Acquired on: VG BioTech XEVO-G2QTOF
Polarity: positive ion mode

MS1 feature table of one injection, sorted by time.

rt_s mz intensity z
678 207.156 3.2e2 -
679 354.408 4.6e2 -
679 153.134 3.8e2 -
679 423.304 3.8e2 -
679 153.142 3.1e2 -
679 339.344 8.1e2 -
679 240.160 6.6e2 1
679 226.179 5.6e2 -
679 202.184 3.7e2 -
679 289.145 3.1e2 -
680 158.114 3.5e2 -
680 254.155 5.2e2 -
680 142.097 3.5e2 -
680 202.177 3.0e2 -
680 235.180 3.0e2 -
680 136.020 3.1e2 -
680 367.189 3.4e2 -
680 124.085 4.0e2 -
680 384.344 6.9e2 -
680 184.133 6.3e2 1
680 384.354 5.7e2 -
681 289.139 4.8e2 -
681 235.176 3.0e2 -
681 354.408 4.8e2 -
681 112.087 4.4e2 -
681 349.182 3.3e2 -
681 525.215 3.1e2 -
681 200.130 3.5e2 -
681 422.295 6.8e2 -
681 349.177 5.0e2 -
681 240.157 6.9e2 -
681 153.138 6.3e2 -
681 234.962 3.4e2 -
681 202.181 3.0e2 -
682 525.223 3.2e2 1
682 143.124 4.0e2 -
682 339.346 4.9e2 -
682 384.353 3.1e2 -
682 254.155 4.5e2 1
682 335.199 4.2e2 -
682 111.020 3.7e2 -
682 381.165 3.2e2 -
682 251.183 3.1e2 -
683 207.159 5.0e2 -
683 225.168 7.8e2 -
683 240.159 6.4e2 -
683 158.117 6.4e2 -
683 289.140 3.8e2 -
683 354.412 6.3e2 -
683 234.963 3.6e2 -
684 207.158 4.2e2 -
684 171.148 5.7e2 -
684 609.296 4.3e2 -
684 187.125 3.4e2 -
684 365.174 2.9e2 -
684 289.138 4.9e2 -
684 339.342 3.3e2 -
684 646.253 4.0e2 -
684 367.188 3.2e2 -
685 606.271 6.1e2 -
685 202.180 3.7e2 -
685 226.175 3.5e2 -
685 645.250 7.8e2 -
685 338.353 2.9e2 -
685 226.180 4.9e2 -
685 158.119 3.1e2 -
685 422.301 3.0e2 -
685 189.961 3.0e2 -
685 606.288 7.3e2 -
685 236.143 3.8e2 -
685 251.186 3.1e2 -
687 111.019 3.6e2 -
687 200.164 3.1e2 -
687 254.153 5.2e2 -
687 384.353 3.0e2 -
687 335.198 4.1e2 -
687 184.130 4.7e2 -
688 608.288 3.5e2 1
688 365.168 3.7e2 -
688 236.964 3.6e2 -
688 124.089 3.6e2 -
688 365.172 3.3e2 -
688 207.156 3.0e2 -
688 124.086 5.0e2 -
689 240.161 4.6e2 -
689 354.412 3.9e2 -
689 310.304 3.6e2 -
689 242.282 3.2e2 -
689 607.298 6.8e2 -
689 226.182 4.7e2 -
689 158.118 3.9e2 -
689 310.315 5.2e2 -
689 234.964 3.6e2 -
689 310.310 5.8e2 -
689 279.156 4.9e2 -
689 941.597 3.6e2 -
689 898.584 3.2e2 -
689 284.296 7.2e2 -
689 112.088 3.9e2 -
690 284.288 4.9e2 -
690 942.615 4.4e2 -
690 985.654 4.8e2 -
690 943.630 4.2e2 -
690 354.406 3.9e2 -
690 279.160 7.9e2 -
690 898.600 5.4e2 -
690 436.344 4.8e2 -
690 942.597 3.3e2 -
690 158.116 4.5e2 -
690 431.242 4.8e2 1
690 354.412 4.7e2 -
690 240.158 4.0e2 -
690 349.178 3.8e2 -
691 279.157 7.0e2 -
691 490.296 3.6e2 -
691 534.311 3.0e2 -
691 899.584 4.5e2 1
691 254.154 3.7e2 -
691 240.155 3.7e2 -
691 943.611 3.1e2 -
691 242.284 3.0e2 -
691 282.295 3.7e2 -
691 501.839 3.6e2 -
691 207.161 3.1e2 -
691 985.637 8.0e2 -
691 479.824 4.6e2 2
691 876.678 3.4e2 1
691 810.543 4.5e2 -
691 143.126 3.9e2 -
691 985.652 7.6e2 -
691 104.107 6.2e2 -
692 855.553 4.7e2 -
692 338.343 4.1e2 -
692 512.804 3.7e2 -
692 899.598 6.3e2 -
692 986.647 4.2e2 -
692 512.292 3.5e2 -
692 876.668 3.5e2 -
692 289.142 5.8e2 -
692 242.286 3.3e2 -
692 371.314 3.7e2 -
692 431.241 3.6e2 -
692 767.509 4.1e2 -
692 920.677 3.3e2 -
692 367.190 3.1e2 -
692 810.528 7.7e2 -
692 354.406 7.5e2 -
692 512.303 6.1e2 1
692 788.613 6.0e2 -
692 943.615 4.1e2 -
692 409.264 3.3e2 -
692 468.275 4.1e2 -
693 832.636 5.3e2 -
693 943.631 5.0e2 1
693 899.582 4.5e2 -
693 490.791 4.2e2 -
693 854.536 3.6e2 -
693 811.543 5.6e2 -
693 349.174 3.2e2 -
693 534.318 3.4e2 -
693 876.654 4.7e2 -
693 167.029 3.0e2 -
693 490.288 8.0e2 2
693 899.593 5.6e2 -
693 855.576 4.8e2 -
693 745.580 4.4e2 -
693 490.294 7.5e2 2
693 832.626 4.3e2 -
693 723.490 4.1e2 -
693 158.117 3.6e2 -
693 633.423 7.2e2 -
693 722.509 4.4e2 -
693 701.558 4.3e2 -
693 512.807 3.4e2 -
694 226.182 4.7e2 -
694 236.142 3.4e2 -
694 512.313 4.0e2 -
694 171.148 5.2e2 -
694 657.522 3.7e2 -
694 656.543 6.2e2 -
694 767.510 6.0e2 -
694 679.466 4.4e2 -
694 767.521 5.7e2 -
694 656.532 7.8e2 -
694 700.568 5.6e2 1
694 612.490 3.7e2 -
695 146.983 3.9e2 -
695 534.317 3.1e2 -
695 832.649 4.0e2 -
695 468.276 3.1e2 -
695 744.588 8.1e2 -
695 612.511 7.4e2 -
695 788.607 6.1e2 -
695 942.613 6.0e2 1
695 338.343 4.6e2 1
695 723.493 4.6e2 -
695 281.289 3.2e2 -
695 392.293 3.4e2 -
695 899.581 4.1e2 -
695 941.643 5.2e2 -
